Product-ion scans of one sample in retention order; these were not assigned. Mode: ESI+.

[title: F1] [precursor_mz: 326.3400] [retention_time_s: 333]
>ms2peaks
203.1539 15
254.2099 14
285.1378 18
291.2671 19
292.3114 17
303.1038 14
310.1478 14
311.0463 14
316.0112 15
326.3415 100

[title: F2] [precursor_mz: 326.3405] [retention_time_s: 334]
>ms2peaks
95.0836 12
96.0882 15
120.0693 14
139.0686 12
149.1291 12
271.1294 13
282.0652 13
308.9139 11
309.0260 12
326.3419 100

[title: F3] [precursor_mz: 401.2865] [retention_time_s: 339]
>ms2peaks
115.9655 16
155.0006 15
241.1445 15
263.0840 17
308.7006 19
358.2864 15
364.1378 21
368.8767 20
387.1782 17
401.2866 100

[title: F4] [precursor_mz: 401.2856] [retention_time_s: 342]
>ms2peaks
119.0828 8
195.0247 9
227.8705 9
268.2709 9
280.2119 8
282.2792 8
296.2908 10
323.1842 9
351.8206 10
401.2877 100

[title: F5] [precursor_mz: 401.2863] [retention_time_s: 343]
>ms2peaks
217.0681 9
233.9469 8
285.9043 10
295.0135 11
350.4211 12
355.1829 8
376.1715 10
388.8725 11
399.4047 8
401.2852 100

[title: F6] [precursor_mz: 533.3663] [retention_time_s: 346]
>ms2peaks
223.1337 27
249.1489 23
279.1230 24
311.2460 27
368.2342 24
407.6739 26
408.4906 24
465.9964 30
531.3713 41
533.3632 100

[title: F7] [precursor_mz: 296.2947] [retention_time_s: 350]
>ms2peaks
123.1374 16
173.0177 14
176.1013 17
205.0402 17
223.0716 10
249.0764 16
256.1632 16
276.9253 10
277.2254 13
296.2955 100

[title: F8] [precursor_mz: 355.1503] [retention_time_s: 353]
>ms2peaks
130.0511 22
148.0583 23
172.9438 24
175.1534 24
224.1221 24
264.2478 23
298.9050 32
309.1167 25
353.1611 41
355.1495 100

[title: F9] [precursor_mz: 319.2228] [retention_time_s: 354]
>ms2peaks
137.1368 16
139.1485 16
184.0699 16
232.9065 25
269.1655 14
299.0225 15
299.2028 19
301.2112 22
317.2195 25
319.2225 100

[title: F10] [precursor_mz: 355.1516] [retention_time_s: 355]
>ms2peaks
91.0550 22
198.1045 19
238.0957 31
263.2100 21
293.2480 21
296.3090 23
299.1844 21
317.1339 25
326.1267 20
355.1515 100

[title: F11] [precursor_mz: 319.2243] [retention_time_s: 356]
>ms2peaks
195.0997 14
214.9227 14
222.2212 10
233.9377 11
241.0546 15
270.2838 10
273.1959 14
301.2139 17
302.2299 10
319.2223 100

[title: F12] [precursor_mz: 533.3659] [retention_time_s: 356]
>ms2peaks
162.9850 13
177.1145 15
187.1327 20
238.0770 16
335.2122 14
343.1377 15
359.1950 13
433.7723 14
513.3541 14
533.3654 100

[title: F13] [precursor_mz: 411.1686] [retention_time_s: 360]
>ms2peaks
225.1562 25
231.0835 21
261.1721 27
287.1842 22
305.1976 27
331.2141 51
349.2286 27
393.1624 30
409.2469 21
411.1715 100

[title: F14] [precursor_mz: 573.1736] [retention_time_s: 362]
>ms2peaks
181.0832 24
233.0783 21
235.1612 20
359.2523 20
470.4355 20
486.2192 23
500.0832 21
557.2719 24
571.2552 21
573.1702 100

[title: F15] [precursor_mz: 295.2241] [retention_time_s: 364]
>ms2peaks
83.0849 28
93.0745 22
109.1022 27
123.1104 22
147.1099 26
162.1038 28
195.1273 28
240.1029 24
285.0526 29
295.2226 100

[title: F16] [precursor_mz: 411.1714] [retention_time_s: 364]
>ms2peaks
243.0496 16
243.1611 26
258.1646 16
259.1613 16
287.1900 31
331.1872 16
331.2157 38
349.2241 18
393.1658 25
411.1689 100

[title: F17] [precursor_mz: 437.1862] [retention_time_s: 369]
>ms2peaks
169.1024 32
243.1640 34
269.1782 48
365.1982 28
375.2497 30
383.1536 61
400.3682 27
418.2845 30
419.1816 51
437.1927 100

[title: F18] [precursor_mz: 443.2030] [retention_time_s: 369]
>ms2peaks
87.0466 7
142.9442 13
246.1611 7
254.9334 7
287.1917 7
324.3053 7
347.1812 7
363.3102 19
364.3243 7
443.2048 100

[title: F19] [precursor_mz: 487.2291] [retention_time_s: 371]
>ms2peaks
143.1063 7
154.9831 7
177.1463 9
178.0593 7
367.2411 7
367.2813 8
368.6927 8
407.2716 9
485.3013 7
487.2303 100

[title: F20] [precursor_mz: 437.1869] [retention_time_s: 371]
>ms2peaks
140.0708 31
181.0507 29
187.1463 26
261.1685 43
313.2199 25
341.2664 53
346.2027 26
417.1776 28
419.1755 39
437.1893 100

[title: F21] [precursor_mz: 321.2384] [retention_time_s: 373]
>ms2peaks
113.0947 18
133.0848 17
183.9699 12
190.0538 16
257.0369 12
263.2327 11
276.9879 19
301.2133 11
319.2299 24
321.2428 100

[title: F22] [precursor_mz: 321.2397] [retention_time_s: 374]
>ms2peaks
171.1340 13
204.0943 13
209.1524 16
243.0533 10
264.2353 13
291.1071 11
303.1794 14
303.2318 17
304.9230 11
321.2409 100

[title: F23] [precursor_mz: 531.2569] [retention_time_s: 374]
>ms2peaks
133.0826 9
234.9473 9
241.1075 9
276.1765 11
293.0879 10
303.1902 10
329.2199 12
349.6951 12
377.2389 11
531.2570 100

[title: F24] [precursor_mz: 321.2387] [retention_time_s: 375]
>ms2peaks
217.0275 61
257.1411 64
263.2426 73
301.1376 55
302.2168 70
303.1869 100
303.2355 55
306.0335 91
318.7962 42
319.2226 73

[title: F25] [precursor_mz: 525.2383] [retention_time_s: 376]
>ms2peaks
208.1515 26
243.1684 28
269.1299 26
273.2687 29
305.2293 26
419.2696 27
437.7725 32
445.2870 66
505.9522 28
525.2396 100

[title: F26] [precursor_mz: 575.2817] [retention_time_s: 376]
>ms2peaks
127.0753 8
221.0711 8
261.1496 8
306.1656 9
307.2294 13
431.7346 8
455.3333 25
495.3213 8
573.2795 15
575.2855 100

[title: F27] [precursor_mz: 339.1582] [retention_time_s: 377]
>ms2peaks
97.1080 16
109.1066 16
209.1841 15
232.8488 15
241.1260 16
283.1400 19
321.2077 16
337.1074 33
337.2331 32
339.1551 100

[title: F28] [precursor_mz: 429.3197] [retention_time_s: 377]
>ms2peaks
112.1226 34
167.1686 28
172.9415 27
192.8810 26
214.1209 34
309.0787 32
409.3204 32
410.3888 32
427.3595 41
429.3175 100

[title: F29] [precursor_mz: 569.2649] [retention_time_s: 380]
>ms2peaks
125.1007 19
179.1081 19
189.0480 20
225.1523 18
240.1405 18
445.2917 21
489.3116 45
492.3993 20
518.4631 18
569.2675 100

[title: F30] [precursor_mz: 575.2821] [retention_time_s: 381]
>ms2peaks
239.0892 8
252.0991 6
279.2295 7
303.0721 6
321.2433 6
364.3277 7
455.3300 10
492.3090 6
494.9300 7
575.2827 100

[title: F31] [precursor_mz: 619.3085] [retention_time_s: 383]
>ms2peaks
133.0856 7
215.1480 7
309.1279 8
432.9897 8
499.2241 7
499.3637 20
516.3617 8
539.4168 12
540.4192 7
619.3112 100

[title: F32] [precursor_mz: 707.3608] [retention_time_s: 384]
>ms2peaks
177.1149 4
381.2025 5
435.8246 4
476.4891 4
587.4132 14
588.3822 5
603.4049 6
607.4720 5
607.5997 5
707.3627 100

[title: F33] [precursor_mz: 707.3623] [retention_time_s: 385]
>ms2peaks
198.1546 4
309.1271 5
324.2552 4
527.2049 5
587.4130 19
588.4156 9
607.4267 6
705.0768 4
705.2755 5
707.3605 100

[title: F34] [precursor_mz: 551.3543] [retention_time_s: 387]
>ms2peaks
169.0508 9
169.2010 9
190.0893 9
287.1561 9
365.2099 9
387.6836 10
401.1739 11
474.3433 15
548.8597 10
551.3537 100

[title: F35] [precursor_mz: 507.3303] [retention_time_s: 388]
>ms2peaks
97.0649 8
109.0650 10
124.1093 8
223.1308 8
269.1656 8
425.3405 8
429.3124 11
444.1619 8
484.1921 9
507.3277 100

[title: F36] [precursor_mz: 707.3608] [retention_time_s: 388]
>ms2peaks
209.0516 11
223.1665 12
343.2377 11
379.6989 12
520.4056 12
587.4177 26
588.4128 16
627.4031 11
696.0046 15
707.3625 100

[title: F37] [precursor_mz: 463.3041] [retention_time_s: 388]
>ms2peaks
99.1161 12
158.9930 11
160.1225 14
165.1509 16
231.0502 13
385.2925 12
386.2892 14
421.7871 11
439.2650 11
463.3027 100

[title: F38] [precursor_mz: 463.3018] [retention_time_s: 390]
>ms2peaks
140.8945 13
255.8755 13
257.1929 12
258.9941 12
298.9669 13
338.8900 18
385.2882 25
423.2804 15
432.2180 13
463.3025 100

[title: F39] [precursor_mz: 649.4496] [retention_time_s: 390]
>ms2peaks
173.0536 12
267.1593 9
333.1439 11
339.1060 10
395.2242 10
472.3363 11
576.3814 9
623.8997 9
646.4229 11
649.4484 100

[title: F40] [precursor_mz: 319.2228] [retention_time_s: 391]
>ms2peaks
148.1212 31
154.1386 24
185.0325 25
267.0617 36
290.9024 30
301.1732 20
303.2413 20
310.7571 20
317.2112 22
319.2227 100

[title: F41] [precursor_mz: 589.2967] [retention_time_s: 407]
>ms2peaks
147.0740 14
262.1869 15
265.1101 18
275.1185 16
351.2482 19
376.6937 14
469.3515 19
485.3323 20
509.3300 24
589.2995 100

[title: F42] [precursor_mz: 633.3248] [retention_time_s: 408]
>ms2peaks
230.9625 8
231.1320 8
257.0433 8
317.2228 10
325.2141 9
513.3819 19
514.3737 11
529.3964 8
553.3822 12
633.3265 100

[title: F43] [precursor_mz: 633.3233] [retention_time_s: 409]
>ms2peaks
195.0704 14
266.9486 16
305.2520 13
396.2080 17
428.2248 13
482.2181 13
513.3773 19
519.2936 13
561.3362 14
633.3236 100

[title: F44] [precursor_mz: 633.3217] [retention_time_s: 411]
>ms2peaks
165.0947 19
283.1770 23
395.2690 16
513.3735 28
537.6047 19
547.1681 19
553.7373 16
586.3611 14
631.4104 16
633.3267 100

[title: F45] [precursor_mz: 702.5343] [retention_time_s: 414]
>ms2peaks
124.1225 18
184.0723 20
216.1859 21
263.0870 18
315.2834 16
423.7275 19
428.2241 18
489.3102 17
545.0870 17
702.5381 100

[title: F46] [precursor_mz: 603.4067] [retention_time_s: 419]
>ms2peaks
97.1038 17
243.0028 11
335.2807 14
355.1483 11
357.1665 11
377.2994 16
421.2542 13
536.3660 11
558.9068 13
603.4097 100

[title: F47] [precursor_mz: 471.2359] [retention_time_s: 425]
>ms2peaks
87.0450 21
195.1213 35
211.0867 19
241.2561 21
347.1638 19
391.3453 29
392.3406 33
416.9710 22
451.1229 25
471.2348 100

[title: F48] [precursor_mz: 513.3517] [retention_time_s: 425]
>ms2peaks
99.0746 48
121.0359 46
177.0884 45
178.1208 52
203.0289 57
224.1346 51
388.0804 45
498.3568 65
511.2303 49
513.3539 100

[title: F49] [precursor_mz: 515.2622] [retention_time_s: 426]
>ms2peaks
125.1343 13
285.2824 14
398.2643 16
435.3053 14
435.3701 17
465.2024 18
482.3629 15
499.2867 17
513.3600 20
515.2668 100

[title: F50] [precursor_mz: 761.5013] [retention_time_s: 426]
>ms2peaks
185.0441 7
197.1138 7
243.1313 9
281.2436 7
335.2568 7
430.2675 9
512.4415 10
575.9727 8
745.1260 7
761.5027 100

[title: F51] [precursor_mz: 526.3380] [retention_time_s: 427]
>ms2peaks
106.0537 14
159.1085 23
232.1170 16
247.1343 16
287.1620 15
421.2351 15
449.2549 14
515.8300 15
524.2516 14
526.3381 100

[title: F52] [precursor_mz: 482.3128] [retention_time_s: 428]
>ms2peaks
89.0577 17
175.1243 10
177.1012 10
254.1392 11
377.2110 10
460.7830 14
471.2596 12
471.3245 17
480.2816 10
482.3116 100

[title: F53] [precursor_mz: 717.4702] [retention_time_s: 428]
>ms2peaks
177.1091 8
282.2531 6
337.1033 6
426.0013 8
463.2456 9
503.3069 9
538.2040 8
603.3593 6
702.4648 6
717.4739 100

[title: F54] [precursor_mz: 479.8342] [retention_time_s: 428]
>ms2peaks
83.0832 46
89.0637 43
133.0869 100
174.0770 54
175.1006 51
216.1037 45
286.2207 48
373.8381 48
471.8328 46
479.8350 65

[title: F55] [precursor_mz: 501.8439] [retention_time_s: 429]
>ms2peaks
109.1022 76
114.0921 63
166.0861 72
177.1091 57
241.2647 65
395.7262 100
402.3631 74
494.8141 91
499.3785 67
499.9884 74

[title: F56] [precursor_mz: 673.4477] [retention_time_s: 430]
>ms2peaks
297.2240 6
301.7767 7
389.2693 6
419.2287 6
559.2284 6
563.1534 6
569.9033 5
572.4067 5
670.1166 7
673.4505 100

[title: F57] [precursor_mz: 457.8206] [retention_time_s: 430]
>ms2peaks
133.0880 100
197.2204 40
313.2165 36
351.1930 39
352.2690 39
375.1681 40
393.2242 40
421.1530 45
439.2521 43
455.3534 51

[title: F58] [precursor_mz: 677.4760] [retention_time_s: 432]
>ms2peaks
117.0918 11
209.1521 14
216.1507 14
227.1255 11
365.1413 11
559.5249 11
636.3882 14
667.4641 12
674.5417 18
677.4799 100

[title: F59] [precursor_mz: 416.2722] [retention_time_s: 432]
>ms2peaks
123.1172 47
133.0729 40
205.1737 46
210.1181 58
316.0423 43
331.2207 43
392.2532 58
398.2792 42
413.7719 100
414.4300 82

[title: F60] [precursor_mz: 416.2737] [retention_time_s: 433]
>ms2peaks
137.1330 44
165.0840 36
177.1223 31
185.0272 30
300.2284 43
307.1867 40
396.7778 41
413.7957 61
414.4297 60
416.2719 100

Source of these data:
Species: Homo sapiens
Mass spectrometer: maXis
Preparation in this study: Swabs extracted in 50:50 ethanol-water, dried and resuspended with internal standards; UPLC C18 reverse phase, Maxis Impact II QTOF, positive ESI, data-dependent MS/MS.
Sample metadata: clinical group: healthy; method: reverse phase C18, positive ESI, Maxis Impact II; material: skin swab, chest; time: Week 7
Data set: Lululemon clothes study
Repository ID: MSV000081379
